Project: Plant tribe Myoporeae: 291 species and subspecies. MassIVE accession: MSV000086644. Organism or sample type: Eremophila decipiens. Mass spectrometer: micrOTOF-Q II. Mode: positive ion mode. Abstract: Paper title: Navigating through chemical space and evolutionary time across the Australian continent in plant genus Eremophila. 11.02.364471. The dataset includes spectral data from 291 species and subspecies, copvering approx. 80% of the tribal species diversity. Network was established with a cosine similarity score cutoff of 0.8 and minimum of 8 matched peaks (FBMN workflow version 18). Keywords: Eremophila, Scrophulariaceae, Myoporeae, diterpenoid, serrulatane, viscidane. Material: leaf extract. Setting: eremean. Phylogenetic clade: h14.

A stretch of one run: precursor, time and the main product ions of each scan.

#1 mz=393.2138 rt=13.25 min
abundant (> 33 %) at m/z 95.049; 133.102; 175.146; 191.142; 201.128; 219.138; 297.168; 376.259.
less abundant (8–33 %) at m/z 83.050; 95.082; 119.086; 173.137; 176.146; 202.131; 209.158; 220.148; 237.143; 251.167; 255.163; 298.166; 315.196; 377.265.

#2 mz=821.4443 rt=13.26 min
abundant (> 33 %) at m/z 297.178; 375.220; 393.226.
less abundant (8–33 %) at m/z 113.096; 175.153; 201.131; 205.158; 255.159; 298.174; 305.213; 309.169; 315.190; 323.187; 333.207; 357.208; 376.226; 394.230; 411.237.
low abundance (≤ 8 %) at m/z 219.132; 269.189; 316.202; 377.215.

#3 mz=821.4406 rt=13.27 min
abundant (> 33 %) at m/z 297.173; 375.218; 393.232.
less abundant (8–33 %) at m/z 113.096; 298.186; 309.169; 315.195; 333.209; 357.210; 376.215; 394.230.
low abundance (≤ 8 %) at m/z 141.053; 201.125; 203.142; 231.137; 237.155; 251.167; 287.196; 310.177; 316.194; 323.184; 411.243.

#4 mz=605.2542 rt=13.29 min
abundant (> 33 %) at m/z 340.123; 587.258.

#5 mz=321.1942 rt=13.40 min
abundant (> 33 %) at m/z 193.088.
less abundant (8–33 %) at m/z 69.070; 175.078; 194.089.
low abundance (≤ 8 %) at m/z 70.071; 111.116; 145.062; 147.085; 147.111; 153.056; 164.078; 176.075; 179.072; 187.078; 191.074; 285.176.

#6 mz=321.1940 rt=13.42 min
abundant (> 33 %) at m/z 69.070; 193.087.
less abundant (8–33 %) at m/z 147.078; 175.076; 194.089.
low abundance (≤ 8 %) at m/z 70.073; 111.117; 145.065; 153.053; 160.056; 165.103; 173.060; 176.080; 191.069; 207.102.

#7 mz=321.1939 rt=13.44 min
abundant (> 33 %) at m/z 69.070; 193.087.
less abundant (8–33 %) at m/z 175.076; 194.090.
low abundance (≤ 8 %) at m/z 70.073; 111.117; 145.064; 147.080; 153.055; 173.059; 176.081; 191.072; 205.087; 207.100.

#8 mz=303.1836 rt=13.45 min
abundant (> 33 %) at m/z 69.070; 193.086.
less abundant (8–33 %) at m/z 111.115; 117.078; 145.064; 147.081; 159.083; 173.059; 175.078; 191.068; 194.096; 219.103.
low abundance (≤ 8 %) at m/z 70.074; 91.055; 107.084; 147.146; 164.046; 188.096; 201.091; 207.100; 208.097; 233.114.

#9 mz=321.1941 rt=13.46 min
abundant (> 33 %) at m/z 69.070; 193.087.
less abundant (8–33 %) at m/z 175.077; 194.091.
low abundance (≤ 8 %) at m/z 70.073; 111.117; 145.068; 147.081; 153.054; 173.062; 191.070; 205.085; 207.102.

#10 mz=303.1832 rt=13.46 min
abundant (> 33 %) at m/z 69.070; 193.087.
less abundant (8–33 %) at m/z 70.070; 111.116; 121.067; 145.059; 147.081; 173.058; 175.076; 191.073; 194.088; 207.103.
low abundance (≤ 8 %) at m/z 91.057; 117.069; 148.086; 159.079; 176.078; 187.070; 205.092; 219.109; 241.120; 285.190.

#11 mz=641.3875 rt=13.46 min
abundant (> 33 %) at m/z 193.086; 303.198; 321.206.
less abundant (8–33 %) at m/z 304.202; 322.212.
low abundance (≤ 8 %) at m/z 69.070; 194.092; 323.210.

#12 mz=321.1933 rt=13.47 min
abundant (> 33 %) at m/z 69.070; 193.087.
less abundant (8–33 %) at m/z 175.076; 194.090.
low abundance (≤ 8 %) at m/z 70.074; 111.117; 145.065; 147.081; 153.055; 173.062; 191.071.

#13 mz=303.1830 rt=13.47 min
abundant (> 33 %) at m/z 69.069; 175.074; 193.087.
less abundant (8–33 %) at m/z 111.116; 135.079; 145.066; 147.080; 173.059; 191.071; 194.087; 205.081.
low abundance (≤ 8 %) at m/z 70.072; 71.012; 119.052; 119.087; 121.066; 163.077; 187.117; 201.093; 207.100; 215.115; 286.182.

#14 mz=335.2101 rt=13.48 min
abundant (> 33 %) at m/z 161.096; 193.085; 205.086.
less abundant (8–33 %) at m/z 69.071; 187.076; 191.071; 206.093; 219.103.
low abundance (≤ 8 %) at m/z 121.066; 147.077; 149.070; 162.100; 165.055; 171.099; 173.068; 177.056; 189.089; 189.135; 192.069; 201.094; 215.143; 220.112.

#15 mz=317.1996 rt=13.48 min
abundant (> 33 %) at m/z 161.096; 187.077; 205.087.
less abundant (8–33 %) at m/z 107.046; 121.066; 133.066; 147.082; 159.081; 162.102; 177.054; 188.079; 191.068; 206.089.
low abundance (≤ 8 %) at m/z 69.070; 105.070; 119.094; 133.107; 146.072; 165.053; 171.090; 193.089; 219.100.

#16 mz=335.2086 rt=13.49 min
abundant (> 33 %) at m/z 161.096; 205.087.
less abundant (8–33 %) at m/z 187.077; 191.069; 193.083; 206.088; 219.101.
low abundance (≤ 8 %) at m/z 69.069; 71.083; 95.087; 107.047; 121.067; 133.062; 135.044; 147.082; 162.101; 175.112; 177.057; 188.080; 189.093; 201.097; 303.189.

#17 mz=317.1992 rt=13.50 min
abundant (> 33 %) at m/z 161.097; 187.075; 205.086.
less abundant (8–33 %) at m/z 107.049; 133.066; 146.074; 147.082; 162.103; 173.060; 177.052; 191.071; 219.101.
low abundance (≤ 8 %) at m/z 69.072; 81.066; 121.064; 133.098; 143.089; 149.059; 159.083; 175.113; 188.078; 206.092.

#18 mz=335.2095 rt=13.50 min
abundant (> 33 %) at m/z 161.097; 205.087.
less abundant (8–33 %) at m/z 187.075; 191.071; 206.091; 219.100.
low abundance (≤ 8 %) at m/z 69.069; 107.051; 121.063; 133.064; 147.083; 149.068; 159.080; 162.102; 165.054; 175.111; 177.055; 188.075; 189.094; 193.086; 201.118.

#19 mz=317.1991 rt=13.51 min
abundant (> 33 %) at m/z 161.096; 187.076; 205.086.
less abundant (8–33 %) at m/z 107.047; 133.064; 146.072; 147.080; 159.081; 162.101; 177.056; 188.081; 191.071.
low abundance (≤ 8 %) at m/z 91.052; 121.066; 143.087; 149.059; 165.052; 171.090; 173.058; 175.110; 206.086; 219.102.

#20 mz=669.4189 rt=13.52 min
abundant (> 33 %) at m/z 205.086; 317.211; 335.223.
less abundant (8–33 %) at m/z 318.214; 336.224.
low abundance (≤ 8 %) at m/z 161.097; 191.071; 206.092; 219.103; 273.220; 319.218; 335.306.

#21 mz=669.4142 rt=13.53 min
abundant (> 33 %) at m/z 205.087; 317.212; 335.223.
less abundant (8–33 %) at m/z 318.213; 336.224.
low abundance (≤ 8 %) at m/z 191.073; 206.091; 219.101; 319.210; 337.232.

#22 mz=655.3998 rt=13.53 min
abundant (> 33 %) at m/z 205.086; 317.212; 321.205; 335.223.
less abundant (8–33 %) at m/z 193.083; 303.196; 318.216; 336.218.
low abundance (≤ 8 %) at m/z 191.071; 193.119; 206.088; 207.092; 219.100; 274.231; 304.202; 319.214; 322.214; 491.295.

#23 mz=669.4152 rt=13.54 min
abundant (> 33 %) at m/z 205.086; 317.211; 335.220.
less abundant (8–33 %) at m/z 318.218; 336.224.
low abundance (≤ 8 %) at m/z 161.094; 191.068; 206.091; 219.107; 319.227; 337.232.

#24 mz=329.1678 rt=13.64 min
abundant (> 33 %) at m/z 268.073; 296.068; 314.077.
less abundant (8–33 %) at m/z 229.124; 269.075; 297.068; 315.084.
low abundance (≤ 8 %) at m/z 81.063; 109.101; 133.063; 136.019; 177.052; 189.058; 205.097; 207.105; 227.097; 255.103; 284.077; 285.101; 299.054; 311.168; 313.081.

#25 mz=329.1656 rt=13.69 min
abundant (> 33 %) at m/z 229.121; 268.070; 296.069; 313.074; 314.080; 314.130; 315.079.
less abundant (8–33 %) at m/z 93.072; 171.076; 177.057; 189.056; 201.057; 201.087; 227.120; 251.145; 255.101; 269.155; 285.077; 297.067; 311.155; 311.203; 313.115.

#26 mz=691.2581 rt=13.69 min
abundant (> 33 %) at m/z 531.132; 655.258; 673.264; 674.271.
less abundant (8–33 %) at m/z 532.136; 545.214; 549.134; 550.122; 675.276.

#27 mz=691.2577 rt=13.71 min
abundant (> 33 %) at m/z 531.127; 531.187; 673.261; 674.290.
less abundant (8–33 %) at m/z 532.137; 549.142; 550.168; 561.125; 579.168; 655.259; 675.273; 675.438.

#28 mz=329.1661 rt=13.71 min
abundant (> 33 %) at m/z 145.028; 177.057; 189.096; 213.119; 215.106; 229.122; 241.124; 243.136; 255.099; 269.157; 279.143; 296.065; 297.151; 313.069; 314.081.
less abundant (8–33 %) at m/z 81.070; 109.101; 189.054; 199.110; 223.148; 268.074; 311.164.

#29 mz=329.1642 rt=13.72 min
abundant (> 33 %) at m/z 93.069; 95.086; 161.098; 177.057; 177.088; 189.092; 190.093; 201.093; 203.104; 215.111; 223.108; 229.126; 241.127; 251.139; 264.116; 268.075; 269.153; 270.167; 296.069; 297.150; 313.078; 314.079.

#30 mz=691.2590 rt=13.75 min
abundant (> 33 %) at m/z 531.121; 549.135; 673.268; 674.270.
less abundant (8–33 %) at m/z 579.243; 600.173; 627.345; 655.250; 674.346; 675.288.

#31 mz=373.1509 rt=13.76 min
abundant (> 33 %) at m/z 245.079.
less abundant (8–33 %) at m/z 246.088; 313.142.
low abundance (≤ 8 %) at m/z 69.033; 93.072; 121.065; 191.070; 199.076; 205.084; 212.064; 217.087; 227.071; 231.070; 233.081; 247.082; 259.096; 260.101; 269.112; 271.138; 295.148; 313.214; 315.142.

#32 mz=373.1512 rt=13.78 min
abundant (> 33 %) at m/z 245.081.
less abundant (8–33 %) at m/z 246.085; 313.144.
low abundance (≤ 8 %) at m/z 93.069; 199.072; 205.087; 215.084; 217.086; 221.090; 227.085; 231.107; 232.081; 233.075; 243.103; 259.095; 271.132; 314.149; 342.140.

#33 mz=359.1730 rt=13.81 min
abundant (> 33 %) at m/z 93.071.
less abundant (8–33 %) at m/z 94.075; 95.049; 95.086; 121.066; 143.085; 187.078; 189.094; 205.082; 207.105; 217.091; 231.106; 232.113; 245.122; 271.156; 299.209.
low abundance (≤ 8 %) at m/z 91.056; 159.085; 171.081; 177.092; 199.110; 299.172.

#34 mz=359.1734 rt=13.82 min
abundant (> 33 %) at m/z 93.070; 207.102.
less abundant (8–33 %) at m/z 81.069; 91.067; 95.049; 95.085; 159.078; 189.092; 205.087; 217.103; 231.101; 232.104; 243.103; 245.112; 271.128; 299.163.
low abundance (≤ 8 %) at m/z 94.077; 121.071; 131.106; 187.075; 218.132; 327.183.

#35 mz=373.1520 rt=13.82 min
abundant (> 33 %) at m/z 245.083.
less abundant (8–33 %) at m/z 246.087; 313.142.
low abundance (≤ 8 %) at m/z 93.071; 175.071; 205.087; 217.085; 221.087; 227.066; 229.078; 230.057; 233.081; 247.093; 257.075; 259.096; 271.132; 295.139; 314.147; 323.134; 341.147.

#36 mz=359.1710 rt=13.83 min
abundant (> 33 %) at m/z 93.070; 207.102.
less abundant (8–33 %) at m/z 121.065; 143.089; 159.084; 189.094; 205.087; 217.087; 232.114; 245.110; 271.138.
low abundance (≤ 8 %) at m/z 77.040; 91.058; 95.049; 95.089; 131.084; 153.092; 161.097; 230.093; 243.089; 269.123; 299.163.

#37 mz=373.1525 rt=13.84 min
abundant (> 33 %) at m/z 245.080.
less abundant (8–33 %) at m/z 205.090; 246.086; 313.145.
low abundance (≤ 8 %) at m/z 69.033; 93.075; 191.138; 199.073; 210.130; 217.097; 221.081; 233.076; 233.107; 242.089; 243.099; 247.090; 259.097; 271.126; 313.205; 314.150; 323.129; 341.143.

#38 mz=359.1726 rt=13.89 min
abundant (> 33 %) at m/z 93.070; 207.104.
less abundant (8–33 %) at m/z 121.067; 159.081; 187.076; 189.089; 205.089; 231.110; 244.112; 245.124; 271.134; 299.168; 357.163.
low abundance (≤ 8 %) at m/z 91.054; 94.072; 95.049; 135.076; 171.083; 199.116; 208.103; 243.102; 281.150.

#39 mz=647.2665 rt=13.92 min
abundant (> 33 %) at m/z 505.149; 506.152; 629.275.
less abundant (8–33 %) at m/z 317.219; 503.173; 519.184; 535.180; 547.209; 629.442; 630.272.

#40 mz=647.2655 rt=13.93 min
abundant (> 33 %) at m/z 505.146; 506.158; 629.272.
less abundant (8–33 %) at m/z 506.552; 519.158; 519.225; 535.159; 630.294; 630.359.

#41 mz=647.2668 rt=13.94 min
abundant (> 33 %) at m/z 505.149; 506.152; 629.267.
less abundant (8–33 %) at m/z 476.166; 519.178; 535.159; 547.184; 548.205; 573.229; 629.386; 630.280.
low abundance (≤ 8 %) at m/z 479.184; 520.175.

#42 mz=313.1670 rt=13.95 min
abundant (> 33 %) at m/z 215.071; 229.086.
less abundant (8–33 %) at m/z 69.070; 171.083; 185.095; 216.071; 230.094.
low abundance (≤ 8 %) at m/z 81.070; 105.074; 131.074; 157.098; 161.098; 167.084; 170.075; 175.082; 181.112; 217.093; 241.120; 243.109; 256.262; 257.131.

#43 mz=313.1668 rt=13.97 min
abundant (> 33 %) at m/z 215.069; 229.087.
less abundant (8–33 %) at m/z 69.070; 171.084; 185.093; 203.070; 216.075; 230.089.
low abundance (≤ 8 %) at m/z 128.067; 129.065; 145.072; 147.080; 152.057; 159.073; 167.087; 170.074; 184.082; 199.110; 200.118; 211.075; 217.087.

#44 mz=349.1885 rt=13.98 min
abundant (> 33 %) at m/z 203.069; 221.083.
less abundant (8–33 %) at m/z 69.069; 189.057; 201.053; 204.071; 207.064; 215.069; 217.084; 219.066; 222.095; 229.089; 230.093; 235.097; 245.110; 257.130; 275.171; 313.184; 331.194.
low abundance (≤ 8 %) at m/z 187.072; 231.101; 329.172.

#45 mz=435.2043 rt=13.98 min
abundant (> 33 %) at m/z 105.034; 239.109; 257.122.
less abundant (8–33 %) at m/z 77.039; 106.038; 109.100; 191.072; 192.070; 205.084; 213.130; 240.110; 258.127; 313.181.
low abundance (≤ 8 %) at m/z 95.087; 171.085; 203.072; 217.109; 232.097; 243.138; 243.195; 271.141; 301.222.

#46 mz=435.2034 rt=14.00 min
abundant (> 33 %) at m/z 105.035; 191.071; 239.106; 257.119; 313.177.
less abundant (8–33 %) at m/z 95.087; 106.041; 109.101; 171.081; 192.070; 213.130; 215.072; 217.084; 229.084; 231.110; 243.140; 295.172; 314.192.
low abundance (≤ 8 %) at m/z 159.088; 172.087; 203.076; 258.121.

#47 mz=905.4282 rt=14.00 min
abundant (> 33 %) at m/z 257.118; 313.182.
less abundant (8–33 %) at m/z 258.121; 314.190; 417.210; 435.222; 436.205.
low abundance (≤ 8 %) at m/z 105.036; 109.101; 191.071; 203.072; 205.084; 239.104; 271.156; 272.142; 295.220; 331.188; 379.163; 379.242; 625.343; 626.349.

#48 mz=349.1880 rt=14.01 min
abundant (> 33 %) at m/z 203.071; 221.081.
less abundant (8–33 %) at m/z 69.070; 189.055; 201.054; 204.076; 207.065; 215.075; 217.085; 229.086; 229.121; 235.098; 243.103; 257.117; 313.182.
low abundance (≤ 8 %) at m/z 81.069; 163.038; 205.086; 219.068; 231.104; 247.099; 331.193.

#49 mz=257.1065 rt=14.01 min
abundant (> 33 %) at m/z 171.082; 215.070; 239.107.
less abundant (8–33 %) at m/z 168.094; 169.066; 172.081; 183.111; 193.104; 195.114; 196.085; 211.110; 216.072; 240.109.
low abundance (≤ 8 %) at m/z 153.074; 155.089; 167.083; 180.088; 195.184; 197.061; 197.094; 212.119; 240.153.

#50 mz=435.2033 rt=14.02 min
abundant (> 33 %) at m/z 105.034; 191.072; 239.105; 257.115; 313.185.
less abundant (8–33 %) at m/z 77.042; 109.102; 171.082; 199.114; 213.123; 217.089; 229.089; 240.114; 243.101; 295.169; 314.180.
low abundance (≤ 8 %) at m/z 95.088; 106.041; 192.075; 243.148; 258.127; 271.141.

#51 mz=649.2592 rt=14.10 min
abundant (> 33 %) at m/z 631.262; 632.252.
less abundant (8–33 %) at m/z 501.121; 502.117; 613.255; 633.268.
low abundance (≤ 8 %) at m/z 384.972; 487.107; 520.202; 553.177.

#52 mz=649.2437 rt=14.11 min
abundant (> 33 %) at m/z 631.253; 632.266.
less abundant (8–33 %) at m/z 501.115; 613.248.
low abundance (≤ 8 %) at m/z 475.112; 488.094; 515.147; 614.247; 633.261; 647.265.

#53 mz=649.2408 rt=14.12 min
abundant (> 33 %) at m/z 631.254; 632.256.
less abundant (8–33 %) at m/z 501.123; 502.125; 613.254; 613.324; 614.245; 633.262.
low abundance (≤ 8 %) at m/z 519.142; 519.179; 523.875; 631.553.

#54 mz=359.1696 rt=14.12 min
abundant (> 33 %) at m/z 93.070.
less abundant (8–33 %) at m/z 91.054; 94.073; 121.064; 159.081; 189.095; 205.091; 207.103; 208.105; 217.084; 231.104; 245.121; 271.140; 299.159.
low abundance (≤ 8 %) at m/z 67.053; 77.037; 95.052; 229.110; 243.103; 248.127; 326.136; 327.170.

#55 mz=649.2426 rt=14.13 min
abundant (> 33 %) at m/z 631.260; 632.260.
less abundant (8–33 %) at m/z 501.125; 613.244; 633.256.
low abundance (≤ 8 %) at m/z 121.028; 139.126; 487.091; 502.104; 519.126; 520.125; 606.299; 614.240; 615.259; 631.449; 632.150; 632.435; 633.455; 633.577.

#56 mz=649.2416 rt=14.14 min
abundant (> 33 %) at m/z 631.256.
less abundant (8–33 %) at m/z 501.116; 613.247; 632.264; 633.264.
low abundance (≤ 8 %) at m/z 309.026; 467.302; 487.115; 501.264; 502.135; 614.249; 631.137; 631.523; 647.282.

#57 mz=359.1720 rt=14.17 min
abundant (> 33 %) at m/z 93.070.
less abundant (8–33 %) at m/z 91.054; 94.073; 95.048; 121.063; 177.089; 187.072; 191.066; 205.086; 207.102; 217.083; 217.122; 231.098; 245.115; 271.132; 299.165.
low abundance (≤ 8 %) at m/z 97.066; 143.086; 161.095; 208.116; 232.108; 272.148.

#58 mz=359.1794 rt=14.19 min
abundant (> 33 %) at m/z 93.070.
less abundant (8–33 %) at m/z 94.073; 95.046; 95.087; 121.065; 159.078; 189.094; 205.085; 207.103; 217.087; 231.102; 243.098; 271.127.
low abundance (≤ 8 %) at m/z 91.056; 177.087; 187.074; 232.117; 233.119; 245.121; 254.175; 271.163; 300.172.

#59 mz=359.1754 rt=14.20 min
abundant (> 33 %) at m/z 93.070.
less abundant (8–33 %) at m/z 95.086; 121.063; 187.074; 205.092; 207.103; 217.086; 231.098; 245.122; 271.132; 299.166.
low abundance (≤ 8 %) at m/z 77.039; 91.055; 97.063; 161.095; 171.077; 189.097; 209.100; 225.131; 232.109; 253.161; 281.187.

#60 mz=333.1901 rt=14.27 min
abundant (> 33 %) at m/z 177.094; 229.123.
less abundant (8–33 %) at m/z 81.071; 151.075; 173.096; 178.094; 179.106; 191.119; 203.108; 215.102; 216.118; 217.122; 219.134; 230.130; 241.122; 243.138; 271.168; 275.165; 297.186; 315.193; 315.255.
low abundance (≤ 8 %) at m/z 273.193.

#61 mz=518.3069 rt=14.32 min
abundant (> 33 %) at m/z 104.109; 184.075.
low abundance (≤ 8 %) at m/z 131.061; 185.075; 206.760; 370.093; 471.352; 500.331.

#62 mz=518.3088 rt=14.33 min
abundant (> 33 %) at m/z 104.108; 184.074.
low abundance (≤ 8 %) at m/z 86.093; 105.112; 185.081; 258.119; 356.059; 500.313; 501.304.

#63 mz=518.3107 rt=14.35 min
abundant (> 33 %) at m/z 104.107; 184.075.
less abundant (8–33 %) at m/z 86.095.
low abundance (≤ 8 %) at m/z 125.000; 133.123; 185.078; 221.168; 258.108; 258.140; 336.262; 500.311; 501.355.
